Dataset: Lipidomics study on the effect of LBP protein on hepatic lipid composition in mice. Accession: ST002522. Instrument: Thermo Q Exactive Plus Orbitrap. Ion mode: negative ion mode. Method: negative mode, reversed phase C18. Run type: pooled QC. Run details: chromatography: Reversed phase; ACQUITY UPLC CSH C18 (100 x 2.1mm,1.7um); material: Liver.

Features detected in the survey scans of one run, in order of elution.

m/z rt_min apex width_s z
694.595 12.68 7.9e4 7 -
316.737 12.71 9.6e5 24 -
318.735 12.71 3.7e5 19 -
848.609 12.71 3.6e5 7 1
618.579 12.71 3.4e5 6 1
763.503 12.71 3.2e5 7 -
703.596 12.71 3.0e5 7 -
677.560 12.71 2.3e5 6 -
752.502 12.71 1.7e5 7 -
700.504 12.71 1.6e5 6 1
322.902 12.71 1.1e5 23 -
456.858 12.71 9.9e4 24 -
835.527 12.71 9.4e4 28 -
388.871 12.71 9.3e4 26 -
870.544 12.71 8.1e4 24 -
452.920 12.73 5.7e5 24 -
934.661 12.73 4.7e5 7 1
527.444 12.73 3.8e5 6 1
310.929 12.73 3.7e5 27 -
670.596 12.73 3.1e5 7 1
514.890 12.73 2.4e5 26 -
462.876 12.73 2.1e5 26 -
306.917 12.73 1.8e5 24 -
435.891 12.73 1.4e5 17 -
468.894 12.73 1.1e5 23 -
1185.728 12.73 8.7e4 16 -
780.587 12.75 3.9e5 8 1
651.546 12.75 3.2e5 5 1
674.488 12.75 2.1e5 5 -
737.487 12.75 2.1e5 5 -
530.863 12.75 1.7e5 23 -
672.490 12.75 1.4e5 5 -
727.458 12.75 1.3e5 5 -
598.850 12.75 1.2e5 14 -
858.718 12.75 9.6e4 5 -
339.252 12.75 9.1e4 12 -
440.885 12.75 8.9e4 23 -
656.882 12.75 8.6e4 14 -
400.907 12.75 7.8e4 22 -
316.946 12.77 7.7e5 26 -
990.643 12.77 6.4e5 7 1
871.655 12.77 5.7e5 7 1
592.564 12.77 4.9e5 7 1
677.581 12.77 2.6e5 5 -
912.620 12.77 2.2e5 11 -
808.663 12.77 2.1e5 5 -
1189.759 12.77 2.0e5 31 1
213.667 12.77 1.7e5 7 -
1058.631 12.77 1.3e5 5 -
442.891 12.77 1.2e5 23 -
1063.646 12.77 1.2e5 8 -
789.622 12.77 1.2e5 8 -
213.918 12.77 1.1e5 5 -
752.546 12.77 1.1e5 5 -
886.745 12.77 7.6e4 5 -
927.673 12.80 5.5e5 8 1
806.604 12.80 3.7e5 7 1
890.584 12.80 2.3e5 7 1
995.659 12.80 2.0e5 8 1
716.593 12.80 1.7e5 8 1
374.904 12.80 1.4e5 23 -
790.523 12.80 1.2e5 8 -
298.245 12.80 1.0e5 158 -
536.881 12.80 7.6e4 19 -
726.621 12.82 5.2e5 7 1
644.594 12.82 4.6e5 5 -
729.610 12.82 3.9e5 5 1
804.573 12.82 3.5e5 31 -
703.576 12.82 3.3e5 5 -
734.626 12.82 2.8e5 5 -
835.640 12.82 2.2e5 7 -
691.533 12.82 1.5e5 9 -
808.527 12.82 1.4e5 5 -
732.609 12.82 1.3e5 11 -
378.916 12.84 4.7e5 27 -
1049.633 12.84 3.4e5 7 -
915.666 12.84 3.0e5 5 -
928.576 12.84 2.3e5 5 1
867.663 12.84 2.0e5 5 -
874.651 12.84 9.7e4 16 -
213.075 12.84 8.9e4 186 -
782.645 12.87 6.5e5 7 1
886.609 12.87 5.0e5 7 1
207.163 12.87 3.9e5 7 -
446.903 12.87 3.7e5 26 -
1032.615 12.87 2.3e5 8 1
207.414 12.87 2.0e5 7 -
927.573 12.87 2.0e5 7 -
958.610 12.87 1.9e5 5 -
207.169 12.87 1.8e5 7 -
954.596 12.87 1.7e5 11 1
841.630 12.87 1.4e5 5 -
880.614 12.87 1.4e5 5 -
304.912 12.87 1.4e5 57 -
980.606 12.87 1.1e5 11 -
942.631 12.87 1.1e5 8 -
1064.549 12.87 1.0e5 5 -
207.420 12.87 9.8e4 5 -
929.677 12.87 9.7e4 8 -
270.214 12.87 9.3e4 30 -
1022.583 12.87 7.7e4 9 -
901.657 12.89 7.3e5 7 1
618.579 12.89 3.8e5 7 -
700.605 12.89 2.9e5 8 1
969.644 12.89 2.7e5 8 1
763.503 12.89 2.0e5 9 -
850.650 12.89 1.7e5 7 -
1037.633 12.89 1.6e5 7 -
778.561 12.89 1.4e5 18 -
368.887 12.89 9.9e4 16 -
436.875 12.89 9.2e4 22 -
327.231 12.89 7.9e4 37 -
642.547 12.91 1.0e6 7 1
732.572 12.91 9.7e5 7 1
384.933 12.91 5.6e5 26 -
520.907 12.91 3.2e5 24 -
677.562 12.91 3.1e5 7 1
703.597 12.91 2.4e5 5 -
724.453 12.91 2.3e5 5 -
588.894 12.91 2.2e5 7 -
301.545 12.91 1.9e5 15 -
632.518 12.91 1.7e5 5 -
582.878 12.91 1.5e5 23 -
912.664 12.91 1.4e5 7 -
700.504 12.91 1.3e5 5 -
510.878 12.91 1.0e5 20 -
825.614 12.91 9.7e4 9 -
504.862 12.91 8.2e4 20 -
709.614 12.91 8.0e4 11 -
939.674 12.93 2.8e5 7 1
1072.708 12.93 1.6e5 5 -
1007.661 12.93 1.2e5 10 -
1215.775 12.93 9.2e4 12 1
1004.721 12.95 7.0e5 7 1
945.685 12.98 4.1e5 7 1
971.617 12.98 3.0e5 11 -
1118.622 12.98 2.2e5 12 -
1013.672 12.98 1.5e5 7 -
1112.603 12.98 1.2e5 10 -
1040.606 12.98 8.8e4 10 -
1049.632 13.00 9.2e5 11 1
903.629 13.00 6.3e5 8 1
211.417 13.00 5.9e5 7 -
975.629 13.00 5.3e5 8 1
991.600 13.00 4.4e5 8 1
927.576 13.00 3.7e5 8 -
806.603 13.00 3.6e5 7 1
862.660 13.00 3.5e5 8 1
1059.588 13.00 2.9e5 8 1
930.642 13.00 2.6e5 8 1
211.424 13.00 2.6e5 7 -
959.650 13.00 2.0e5 8 1
990.593 13.00 1.7e5 8 -
997.620 13.00 1.6e5 10 1
1782.314 13.00 1.4e5 6 -
676.545 13.00 1.4e5 6 -
768.478 13.00 1.3e5 7 -
211.675 13.00 1.3e5 7 -
995.561 13.00 1.3e5 16 1
210.948 13.00 1.3e5 44 -
987.599 13.00 1.1e5 10 1
228.415 13.00 9.8e4 8 -
1058.584 13.00 9.5e4 8 -
805.619 13.00 7.5e4 23 -
785.646 13.02 6.6e5 7 1
1646.341 13.02 5.8e5 7 1
1043.615 13.02 3.8e5 8 1
1714.330 13.02 2.9e5 6 1
211.668 13.02 2.9e5 7 -
929.632 13.02 2.4e5 8 -
1127.573 13.02 1.5e5 11 1
306.935 13.02 1.1e5 37 -
1027.639 13.02 1.1e5 8 1
1065.607 13.02 9.0e4 8 1
1033.599 13.02 8.9e4 8 -
493.239 13.02 8.7e4 22 -
285.907 13.02 7.7e4 52 -
1117.619 13.04 3.7e5 11 -
820.639 13.04 3.1e5 7 1
1111.601 13.04 2.0e5 11 -
972.620 13.04 1.9e5 11 1
1119.627 13.04 1.0e5 8 -
922.686 13.04 8.7e4 5 -
875.683 13.04 8.0e4 10 -
256.953 13.07 3.7e5 60 -
757.579 13.07 2.5e5 7 -
1221.811 13.07 2.3e5 5 1
1185.604 13.07 1.9e5 12 1
1039.602 13.07 1.6e5 10 -
230.954 13.07 1.3e5 60 -
714.620 13.07 1.2e5 7 -
1253.591 13.07 1.2e5 8 1
1179.588 13.07 1.1e5 11 -
443.298 13.07 1.0e5 67 -
1107.591 13.07 9.8e4 10 1
1041.605 13.07 9.6e4 8 -
858.664 13.09 4.8e5 7 1
748.506 13.11 7.4e5 5 1
667.604 13.11 5.2e5 7 1
1321.320 13.11 4.7e5 5 1
